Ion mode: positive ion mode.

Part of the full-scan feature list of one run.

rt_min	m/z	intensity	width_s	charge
7.73	496.339	2.7e3	6	-
7.73	199.188	7.4e3	88	-
7.73	415.235	3.9e3	3	-
7.73	353.264	3.6e3	3	-
7.73	722.504	3.2e3	6	-
7.74	719.577	3.4e3	19	-
7.75	229.139	5.5e3	16	-
7.75	672.519	3.7e3	3	1
7.77	279.092	1.9e4	86	-
7.77	400.304	3.3e3	56	-
7.77	425.218	2.9e3	4	-
7.78	868.544	6.3e3	31	1
7.78	628.505	5.8e3	3	-
7.78	865.526	3.9e3	2	-
7.78	280.098	3.5e3	9	-
7.79	492.344	3.6e3	4	-
7.79	369.343	3.4e3	3	1
7.79	217.104	5.7e3	7	-
7.79	210.127	5.0e3	3	-
7.79	383.276	3.6e3	7	-
7.79	256.263	2.8e3	5	-
7.80	665.464	6.3e3	19	-
7.80	574.385	1.9e4	3	1
7.80	584.476	5.7e3	3	1
7.80	104.106	3.5e3	8	-
7.80	865.516	3.2e3	2	-
7.81	369.209	2.9e3	2	-
7.81	387.181	7.3e3	3	1
7.81	731.538	5.9e3	4	-
7.81	427.305	5.1e3	94	-
7.81	445.336	3.4e3	21	-
7.82	375.225	1.4e4	3	1
7.82	265.253	1.3e4	3	-
7.82	357.299	1.9e4	3	-
7.82	379.279	1.3e4	3	-
7.82	540.445	6.0e3	3	1
7.82	229.142	5.6e3	6	-
7.83	512.500	1.9e4	3	1
7.83	438.501	3.8e3	4	1
7.83	441.247	3.6e3	3	-
7.83	113.001	2.8e3	3	-
7.83	536.370	1.8e4	4	-
7.83	558.352	7.3e3	4	-
7.83	438.507	4.4e3	2	1
7.83	383.203	3.3e3	3	-
7.84	744.588	9.2e3	3	-
7.84	496.415	3.8e3	3	1
7.84	865.531	3.3e3	2	-
7.84	600.397	5.7e3	3	-
7.84	501.375	4.0e3	3	-
7.85	351.226	1.3e4	3	1
7.85	578.416	1.2e4	3	1
7.85	345.209	8.5e3	3	1
7.85	494.317	7.0e3	29	-
7.85	728.566	6.3e3	7	-
7.85	812.547	5.1e3	3	-
7.85	769.585	3.0e3	4	-
7.85	289.250	1.1e4	2	1
7.85	457.346	4.7e3	3	1
7.86	812.558	5.0e3	8	-
7.86	713.446	4.0e3	31	-
7.87	197.172	2.0e4	98	-
7.87	863.508	4.5e3	27	-
7.87	248.055	3.0e3	27	-
7.87	559.130	1.5e4	3	1
7.87	165.989	9.9e3	95	-
7.87	355.070	7.6e3	2	-
7.88	371.098	8.6e3	3	1
7.88	489.361	6.6e3	75	1
7.88	731.526	5.4e3	5	-
7.88	100.510	4.9e3	24	-
7.88	702.548	4.3e3	11	-
7.88	835.600	3.7e3	26	-
7.88	539.341	3.4e3	4	-
7.88	280.098	3.0e3	2	-
7.88	247.163	2.7e3	2	-
7.89	867.542	1.7e4	31	-
7.89	334.309	7.9e3	5	1
7.89	728.567	6.3e3	3	-
7.89	882.492	4.1e3	32	-
7.90	98.960	1.7e4	24	1
7.90	91.504	1.5e4	25	-
7.90	99.512	1.2e4	25	-
7.90	915.543	3.4e3	12	-
7.90	109.075	3.2e3	13	-
7.90	91.007	3.1e3	23	-
7.90	893.558	4.4e3	31	1
7.90	865.526	3.7e3	7	-
7.90	282.277	2.9e3	2	-
7.90	284.910	2.8e3	5	-
7.91	217.101	5.4e3	3	-
7.91	883.501	2.9e3	30	-
7.91	140.995	1.2e4	28	-
7.91	143.958	8.4e3	24	-
7.91	69.994	3.7e3	24	-
7.91	745.478	3.1e3	7	-
7.92	167.986	4.5e3	19	-
7.92	516.382	3.0e3	8	-
7.92	166.104	4.3e3	19	-
7.92	280.098	3.3e3	2	-
7.93	184.984	1.4e4	25	1
7.94	428.333	5.4e3	14	-
7.94	329.270	5.2e3	17	2
7.94	496.248	4.9e3	3	-
7.94	217.104	5.9e3	4	-
7.95	186.981	5.5e3	25	-
7.95	142.988	5.3e3	26	-
7.95	236.070	4.9e3	19	-
7.95	472.361	4.3e3	25	-
7.95	713.500	3.4e3	5	-
7.95	452.517	2.8e3	3	-
7.96	813.683	2.9e3	23	1
7.96	604.437	2.8e3	15	1
7.97	825.479	3.6e3	32	-
7.98	770.607	4.6e3	3	-
7.98	145.954	3.3e3	25	-
7.98	538.329	2.3e4	4	1
7.98	322.347	7.9e3	4	-
7.98	713.491	3.0e3	3	-
7.99	536.406	5.6e3	4	-
7.99	667.560	4.5e3	3	1
7.99	445.334	3.3e3	13	-
7.99	507.201	4.2e3	14	-
7.99	307.262	3.4e3	4	-
8.00	854.568	4.2e3	4	-
8.01	184.072	2.3e4	49	-
8.01	734.566	1.2e4	55	-
8.01	389.198	1.2e4	3	1
8.01	377.241	8.0e3	3	1
8.01	731.525	6.4e3	5	-
8.01	518.353	6.0e3	6	-
8.01	489.235	5.7e3	17	-
8.02	748.525	1.3e4	40	-
8.02	718.548	6.3e3	9	-
8.02	735.584	3.8e3	31	-
8.02	564.341	3.8e3	4	-
8.02	562.422	3.4e3	4	1
8.02	497.376	2.9e3	3	-
8.02	665.465	6.4e3	39	-
8.02	824.552	4.1e3	10	-
8.02	904.473	3.3e3	22	1
8.03	745.571	5.3e3	4	-
8.03	422.303	3.1e3	5	-
8.03	111.020	5.2e3	31	-
8.04	229.139	6.2e3	13	-
8.04	560.411	5.4e3	6	1
8.04	247.167	3.2e3	13	-
8.05	166.104	4.7e3	4	-
8.05	466.534	3.3e3	3	1
8.06	167.985	2.9e3	4	-
8.07	540.532	1.5e4	3	1
8.07	889.525	9.4e3	29	1
8.07	218.151	2.9e3	4	-
8.08	731.540	5.5e3	3	-
8.09	473.485	5.7e3	11	-
8.09	435.276	3.3e3	19	-
8.09	395.219	1.5e4	3	1
8.09	728.578	7.0e3	13	-
8.10	744.562	1.9e4	20	1
8.11	342.278	2.8e3	15	-
8.12	218.151	3.1e3	3	-
8.13	546.390	1.4e4	4	1
8.13	568.372	5.2e3	4	1
8.14	413.264	9.7e3	15	-
8.14	341.180	4.1e3	4	-
8.14	670.421	3.4e3	26	-
8.14	820.521	1.8e4	17	1
8.14	856.575	1.1e4	3	1
8.14	794.587	1.1e4	3	1
8.14	666.480	8.5e3	29	1
8.14	770.500	8.5e3	27	1
8.14	563.232	6.7e3	4	1
8.14	357.137	6.2e3	84	-
8.14	247.244	5.6e3	3	-
8.14	750.534	5.4e3	37	1
8.14	511.219	5.1e3	4	1
8.14	359.240	4.8e3	33	-
8.14	824.557	4.7e3	7	-
8.14	848.538	4.3e3	4	1
8.14	840.582	4.2e3	3	1
8.14	378.210	3.6e3	4	-
8.14	802.513	2.9e3	3	1
8.14	714.500	2.8e3	7	-
8.15	405.260	2.1e4	84	-
8.15	850.551	2.1e4	3	1
8.15	872.538	2.0e4	3	1
8.15	625.390	1.8e4	11	1
8.15	792.577	1.8e4	4	-
8.15	740.529	1.7e4	3	-
8.15	783.073	1.5e4	2	-
8.15	814.569	1.5e4	3	1
8.15	469.230	1.4e4	3	1
8.15	741.532	1.3e4	31	-
8.15	745.477	1.3e4	3	-
8.15	834.596	1.3e4	32	1
8.15	725.830	1.1e4	2	-
8.15	808.871	8.1e3	2	-
8.15	793.558	7.4e3	3	-
8.15	713.445	4.9e3	12	-
8.15	764.541	4.7e3	3	-
